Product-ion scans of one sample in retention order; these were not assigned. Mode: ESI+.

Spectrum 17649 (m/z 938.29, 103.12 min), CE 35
strong (>30%): 625.43
medium (5-30%): 642.96 863.92 642.32 417.20 429.16 373.33
weak (<5%): 431.23

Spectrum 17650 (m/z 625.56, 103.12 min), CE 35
strong (>30%): 373.25 551.46
medium (5-30%): 390.90 607.42 569.10 369.27 565.30 593.21 371.21
weak (<5%): 351.22 568.44 606.81 594.37 523.31 608.38

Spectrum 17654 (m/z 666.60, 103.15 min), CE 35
strong (>30%): 648.39 617.15 599.39 649.39
medium (5-30%): 635.41 607.39 634.45 606.70 589.13 647.73 608.49 590.37 620.18 585.51 550.55 353.09 592.39 610.53 575.32 559.54 593.39 630.36 311.21 244.56 473.48 632.17 509.82 536.37

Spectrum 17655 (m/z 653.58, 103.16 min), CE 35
strong (>30%): 383.29 635.70 634.92 401.23 621.26
medium (5-30%): 369.23 355.26 604.08 201.14 603.37 389.41 214.97 622.30 585.44 333.30 233.04 388.77 400.48 636.45 406.60 341.16 579.40 359.11 607.06 593.48 219.00 419.19 373.17

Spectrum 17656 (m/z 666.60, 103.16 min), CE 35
strong (>30%): 649.63 648.93
medium (5-30%): 608.18 590.72 607.06 553.25 600.30 618.64 621.03 579.41 636.41 605.49 632.05 311.33 459.44 603.74 469.15 604.64 535.08 495.35 593.21 479.36 271.18 510.44 551.28 635.05 351.40 650.45

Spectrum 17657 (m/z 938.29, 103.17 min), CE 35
strong (>30%): 625.48
medium (5-30%): 642.70 429.30 863.84 417.02 373.27

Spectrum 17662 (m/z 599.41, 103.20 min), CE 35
strong (>30%): 581.31 419.41 221.08
medium (5-30%): 299.23 507.43 391.16 543.27 371.18 431.43 549.42 413.25 567.27 531.28 365.42 251.10 387.45 287.12 261.20 377.33 375.28 563.48 247.07 249.17 523.29 313.27 539.43 541.33 319.32

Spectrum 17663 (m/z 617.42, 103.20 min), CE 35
strong (>30%): 599.48
medium (5-30%): 581.39 598.42 309.19 299.15 559.35 221.22 391.30 335.48 336.42 313.17 431.52 371.27 585.31 557.35 543.12 553.49 525.55 537.50 558.71 443.38 384.66 361.23 573.21 541.45 571.62 310.45 206.75

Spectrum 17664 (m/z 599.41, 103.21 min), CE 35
strong (>30%): 582.38 221.09 420.21 419.23
medium (5-30%): 544.39 222.02 392.18 432.25 581.43 391.33 430.99 252.13 210.18 564.44 251.24 485.42 542.20 197.14 376.28 249.18 223.06 211.15 366.35 342.62 388.32 290.17 195.10 247.12

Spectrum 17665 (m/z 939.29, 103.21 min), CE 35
strong (>30%): 626.40 625.41 643.78
medium (5-30%): 864.86 642.61 429.25 418.12 373.27 341.01 921.75 374.29
weak (<5%): 877.22 416.95 920.71 371.09

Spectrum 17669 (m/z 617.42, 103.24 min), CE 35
strong (>30%): 600.48 599.64
medium (5-30%): 327.20 527.14 560.58 474.41 432.48 559.14 307.39 544.09 542.27 209.15 336.32 571.22 589.75 288.31 221.27 339.32 557.24 301.28 582.41 295.43 551.41 315.10 532.77 377.44 520.55 392.48

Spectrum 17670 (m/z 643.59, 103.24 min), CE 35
strong (>30%): 625.56 335.33 336.34 599.41
medium (5-30%): 624.92 585.39 569.15 611.26 355.03 608.78 277.05 583.38 594.25 347.26 356.15 371.78 580.21 612.25 445.99 593.28 534.62 510.89 339.20 368.18 626.45 545.23 236.23 381.77

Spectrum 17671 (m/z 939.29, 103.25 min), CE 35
strong (>30%): 626.45 625.41 643.43 864.89
medium (5-30%): 429.23 920.78 341.11 417.06 431.97 431.15 355.13 669.06 880.77 645.49 326.03 644.25 823.32 667.37 435.91 642.26 430.19 565.71 325.00
weak (<5%): 370.99 907.37 666.28 446.22 799.81

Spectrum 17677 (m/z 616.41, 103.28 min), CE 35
strong (>30%): 598.39 524.44 597.48 221.12
medium (5-30%): 523.35 558.60 445.27 390.41 430.38 365.09 287.16 601.45 516.15 417.22 299.29 307.42 388.20 510.42 557.95 514.41 542.22 583.52 222.06 208.09 234.16 265.24 352.16 295.21

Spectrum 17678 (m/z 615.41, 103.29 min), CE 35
strong (>30%): 597.50 523.33
medium (5-30%): 221.08 557.42 579.45 407.18 387.16 509.21 307.22 209.21 587.41 505.33 559.32 429.37 247.14 427.35 377.21 583.24 459.47 596.81 483.15 417.29 315.10 371.29 261.11 325.29
weak (<5%): 447.27 313.25

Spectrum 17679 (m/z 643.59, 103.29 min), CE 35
strong (>30%): 335.36 625.40 611.13 585.53 599.56
medium (5-30%): 347.26 336.38 583.37 355.16 569.41 371.21 354.44 597.62 371.91 281.23 445.70 551.78 267.17 369.49 383.52 611.94 401.16 420.23 423.20 471.44 555.29 410.99 391.28

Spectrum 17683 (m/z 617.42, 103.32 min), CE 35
strong (>30%): 600.37
medium (5-30%): 599.34 560.46 582.34 315.08 300.21 559.47 327.46 309.25 586.89 526.44 544.48 527.40 432.49 391.35 336.48 518.71 525.22 393.61 273.15 392.37 569.31 530.36 487.33 316.23 308.27 221.15 448.33

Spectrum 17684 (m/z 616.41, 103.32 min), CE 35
strong (>30%): 598.35 524.36 597.36 558.42 523.31 445.31 221.09
medium (5-30%): 287.31 601.37 542.29 580.47 408.30 516.39 390.27 557.40 209.05 430.48 352.35 579.51 247.18 309.31 407.19 335.37 299.22 510.47 514.47 562.01 285.37

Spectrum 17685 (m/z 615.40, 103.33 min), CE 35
strong (>30%): 597.34 523.44
medium (5-30%): 505.35 557.42 579.39 221.08 509.40 541.32 429.29 387.39 307.33 389.34 287.26 247.22 571.22 407.34 457.23
weak (<5%): 308.35 417.32 411.36 587.34 207.09 535.33 297.22 235.07 249.15 539.47 209.08

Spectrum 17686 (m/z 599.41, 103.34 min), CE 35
strong (>30%): 583.46
medium (5-30%): 221.37 433.44 541.20 543.65 421.45 207.16 565.54 545.27 513.43 367.16 469.33 582.86 352.41 177.16 313.00 334.19 507.70 391.42 223.98 366.16 340.25 325.23 290.02 371.09 393.31 208.04 458.52

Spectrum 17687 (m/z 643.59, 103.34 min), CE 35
strong (>30%): 335.31 625.52 599.28 585.49
medium (5-30%): 336.43 611.26 569.29 365.16 347.00 427.14 196.82 583.36 355.08 451.30 594.01 281.07 580.26 477.79 607.46 283.11 590.43 444.39 252.93 389.29 615.39 277.16 239.22 559.07

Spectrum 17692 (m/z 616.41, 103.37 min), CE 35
strong (>30%): 598.41 524.30 597.52 523.31 221.13
medium (5-30%): 287.29 558.48 601.34 445.39 299.20 207.07 391.24 417.42 352.21 390.32 430.35 580.47 222.05 509.35 208.27 388.37 557.63 364.21 514.32 542.54 408.42 506.41 234.13

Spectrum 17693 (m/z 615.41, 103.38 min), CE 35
strong (>30%): 597.35 523.35
medium (5-30%): 221.10 509.43 557.38 389.33 407.25 505.43 307.36 237.19 387.29 579.46 195.14 247.23 429.36 209.08 559.33 571.35
weak (<5%): 417.20 211.15 285.33 311.11 435.36 375.37 289.01 299.10 235.16 297.08

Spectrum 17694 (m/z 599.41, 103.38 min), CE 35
strong (>30%): 583.47 420.30
medium (5-30%): 421.30 565.34 379.36 540.88 521.69 287.21 543.45 493.22 461.31 369.25 308.72 413.82 412.24 495.23 305.07 525.43 402.62 321.27 261.17 433.19 223.05 524.43 434.07 486.56 307.01 557.54

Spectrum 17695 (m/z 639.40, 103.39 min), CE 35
strong (>30%): 581.41
medium (5-30%): 547.40 533.32 621.46 475.43 489.32
weak (<5%): 441.30

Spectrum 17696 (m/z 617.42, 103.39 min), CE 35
strong (>30%): 601.46 559.38
medium (5-30%): 557.51 527.19 600.52 489.26 573.17 336.94 363.11 503.43 529.29 411.24 296.98 585.23 545.51 512.32 561.21 561.91 560.08 365.24 570.23 431.98 447.39 321.38 460.44 459.17 427.30 351.12

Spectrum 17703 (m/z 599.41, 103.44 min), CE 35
strong (>30%): 583.31 545.21
medium (5-30%): 421.44 392.37 543.58 304.38 469.35 501.42 485.30 558.35 420.26 364.03 451.55 497.21 457.32 433.39 391.16 512.39 374.36 401.37 198.19 365.21 393.51 240.91 513.29 210.18 569.05 379.22

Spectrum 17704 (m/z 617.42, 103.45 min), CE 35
strong (>30%): 601.70 601.07
medium (5-30%): 561.24 583.54 559.39 560.37 503.44 587.14 445.23 574.90 221.01 527.44 239.24 313.20 563.56 363.42 327.23 353.36 473.51 532.40 530.66 575.54 211.08 585.36 604.21 487.28 433.13 336.39

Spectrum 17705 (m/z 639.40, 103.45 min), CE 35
strong (>30%): 581.38
medium (5-30%): 547.44 533.35 621.25 489.41
weak (<5%): 441.36

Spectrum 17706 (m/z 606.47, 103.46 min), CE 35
strong (>30%): 547.35
medium (5-30%): 579.31 519.33 575.40

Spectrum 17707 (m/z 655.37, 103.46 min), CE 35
strong (>30%): 597.43 563.29 627.32 384.37
medium (5-30%): 605.31 637.50 636.57 623.41 587.34 383.18 595.36 509.24 549.23 356.24 573.44 389.22 333.23 372.23 505.51 611.35 201.22 402.18 370.24 475.36 609.39 407.42 577.03 201.98

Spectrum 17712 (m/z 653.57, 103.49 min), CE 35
strong (>30%): 383.34 621.23 635.51
medium (5-30%): 593.40 636.27 389.19 369.25 201.02 634.71 603.21 585.89 215.12 355.33 401.23 406.64 204.88 333.22 265.35 341.14 190.85 315.07 604.59 354.63 622.28 373.05 607.33 186.84 588.98

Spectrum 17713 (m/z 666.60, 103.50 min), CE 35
strong (>30%): 649.34 635.53
medium (5-30%): 636.38 439.61 371.46 586.37 593.33 618.23 631.44 650.29 623.48 609.40 600.37 499.48 565.44 280.32 575.50 604.48 451.06 537.30 435.45 501.21 387.50 535.39 568.39 625.19 426.12 475.71

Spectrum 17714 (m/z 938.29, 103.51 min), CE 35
strong (>30%): 431.12 340.99 417.26 920.57 765.43 457.21 608.00 919.45 306.06 325.15 824.52 870.86 852.90 863.62
medium (5-30%): 685.78 851.14 373.22 825.91 599.66 502.55 575.41 684.90 674.37 890.82 625.86 865.85 879.71 807.65

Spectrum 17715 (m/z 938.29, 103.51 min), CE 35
strong (>30%): 921.97 921.31 686.97 372.91 733.54 370.81 431.34 355.32 922.77 698.81 635.60 475.44 661.31 327.71 281.14 357.12 879.60 721.78 825.82 341.60 267.14 320.65 447.12 823.20 717.30 828.94 896.61 864.88

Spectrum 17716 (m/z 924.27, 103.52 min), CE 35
strong (>30%): 905.67 667.41 856.64 863.49 319.47 559.37 763.58
medium (5-30%): 453.60 533.45 663.25 621.05 267.85 381.30 636.83 769.81 809.91 698.49 677.31 716.61 751.98 684.97 847.53 879.69 611.45 866.52 719.26 871.13 721.37

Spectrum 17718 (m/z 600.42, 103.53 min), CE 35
strong (>30%): 581.39 221.07 582.40 507.34 419.23 508.42
medium (5-30%): 431.34 391.27 299.22 387.26 352.27 392.28 365.22 377.29 432.33 247.15 543.38 420.44 209.16 273.13 520.44 413.35 251.24 564.41 207.02 544.42 223.10 195.05

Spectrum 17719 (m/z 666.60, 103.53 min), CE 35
strong (>30%): 648.55 617.52 599.48 635.26 634.48 649.44
medium (5-30%): 616.78 585.29 315.17 533.22 371.27 606.35 328.29 630.51 610.51 603.41 631.73 493.37 633.44 607.36 551.02 327.25 223.22 311.59 409.29 335.25 608.35 316.17

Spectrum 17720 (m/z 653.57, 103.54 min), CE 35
strong (>30%): 635.31 383.25 636.20 603.32 621.35
medium (5-30%): 355.31 401.18 604.29 341.29 369.25 373.16 389.32 579.49 201.00 593.43 333.22 607.56 243.23 619.37 215.16 218.96 205.00 232.96 586.40 634.53 327.22 371.48 313.45

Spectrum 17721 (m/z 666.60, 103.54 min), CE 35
strong (>30%): 649.29 600.38 635.37
medium (5-30%): 618.35 327.23 340.87 389.31 650.16 582.54 607.50 609.21 404.52 593.30 638.56 572.47 353.15 657.93 604.62 621.14 373.31 586.60 507.28 333.31 518.32 355.35 581.42 558.62 636.40

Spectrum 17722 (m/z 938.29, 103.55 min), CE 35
strong (>30%): 417.06 429.15 669.18 514.57 877.50 430.94 938.16 888.53 586.59 642.22
medium (5-30%): 434.71 686.77 555.37 633.43 612.07 920.13 743.72 451.43 608.05 533.59 340.98 821.16 355.21 808.25 311.37 531.57 869.91 682.08

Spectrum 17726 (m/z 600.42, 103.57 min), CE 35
strong (>30%): 507.36 581.38 582.39 221.13 508.39
medium (5-30%): 419.28 391.25 563.41 352.20 520.36 431.26 365.35 209.14 299.27 247.10 543.38 377.41 441.35 313.24 387.27 207.15 223.18 392.32 237.19 287.17 541.31 401.27 564.46

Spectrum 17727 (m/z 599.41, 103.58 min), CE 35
strong (>30%): 507.32 581.41 221.05
medium (5-30%): 391.24 299.29 419.36 431.30 563.48 251.08 377.33 207.15 387.41 543.40 209.03 365.26 441.47 281.18 413.32 233.10 287.15 237.20 223.01 203.10 364.22 375.31 493.39 275.19
weak (<5%): 359.32

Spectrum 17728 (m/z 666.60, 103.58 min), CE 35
strong (>30%): 617.35 648.51 635.54 599.46 634.68
medium (5-30%): 616.35 610.26 630.35 603.41 585.63 631.35 649.73 327.14 592.56 225.12 194.99 598.40 527.25 580.99 632.33 581.60 606.30 607.50 600.37 309.22 557.02 379.40 617.95

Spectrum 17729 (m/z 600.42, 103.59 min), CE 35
strong (>30%): 584.47 353.43 556.05 308.33 472.33
medium (5-30%): 398.06 331.41 391.49 345.32 342.17 428.29 574.76 542.71 255.14 283.07 384.26 483.67 537.57 347.29 323.56 279.88 531.56 583.64 336.38 264.98 550.54 328.42 360.56

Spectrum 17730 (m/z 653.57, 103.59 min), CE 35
strong (>30%): 635.27 636.24 383.34
medium (5-30%): 603.14 401.21 200.98 593.43 389.20 228.99 369.38 215.02 219.05 621.29 406.97 333.22 355.40 371.21 205.01 313.12 578.75 187.05 327.06 604.32 541.45 585.93 581.31 625.34 622.13

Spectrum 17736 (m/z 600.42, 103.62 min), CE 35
strong (>30%): 507.33 581.35 582.41 508.39 520.27 221.06
medium (5-30%): 352.26 237.04 299.12 441.34 563.43 325.23 377.30 391.23 207.12 365.32 251.07 564.42 223.14 419.30 233.17 364.34 285.21 401.16 209.06 420.32 222.14 287.20

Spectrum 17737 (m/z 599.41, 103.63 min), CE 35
strong (>30%): 507.33 581.37 221.03
medium (5-30%): 391.25 441.31 563.46 377.30 419.30 223.09 543.42 364.31 387.30 209.13 299.23 415.40 365.23 207.13 273.06
weak (<5%): 233.16 431.37 281.22 493.23 423.41 235.14 359.37 287.16 285.33 261.26

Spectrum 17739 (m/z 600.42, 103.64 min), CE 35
strong (>30%): 584.46 470.39
medium (5-30%): 585.25 544.62 227.23 428.50 407.07 411.36 587.63 454.29 414.34 313.61 556.19 598.54 444.47 528.97 519.40 542.99 375.79 321.38 338.45 351.47 504.70 571.38 522.64 224.18 441.36 214.73

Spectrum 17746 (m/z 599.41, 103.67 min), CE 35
strong (>30%): 507.38 581.47
medium (5-30%): 221.09 441.23 563.40 391.34 209.11 281.23
weak (<5%): 299.30 364.34 415.45 543.34

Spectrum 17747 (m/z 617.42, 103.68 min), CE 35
strong (>30%): 599.42
medium (5-30%): 559.48 589.37 581.46 221.24 271.10 335.33 309.52 286.23 525.44 327.26 543.37 313.20 507.30 379.28 467.31 285.27 573.57 287.13 391.29
weak (<5%): 588.21 251.15 187.03 211.17 247.09 322.96 263.16 558.59

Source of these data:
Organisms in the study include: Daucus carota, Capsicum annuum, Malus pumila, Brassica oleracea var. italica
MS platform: LTQ-FT (Thermo Fisher Scientific)
Sample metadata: tissue: stalk and floret; organism: Brassica oleracea var. italica; isolate: KDRI2022_SE62_KP002
Study: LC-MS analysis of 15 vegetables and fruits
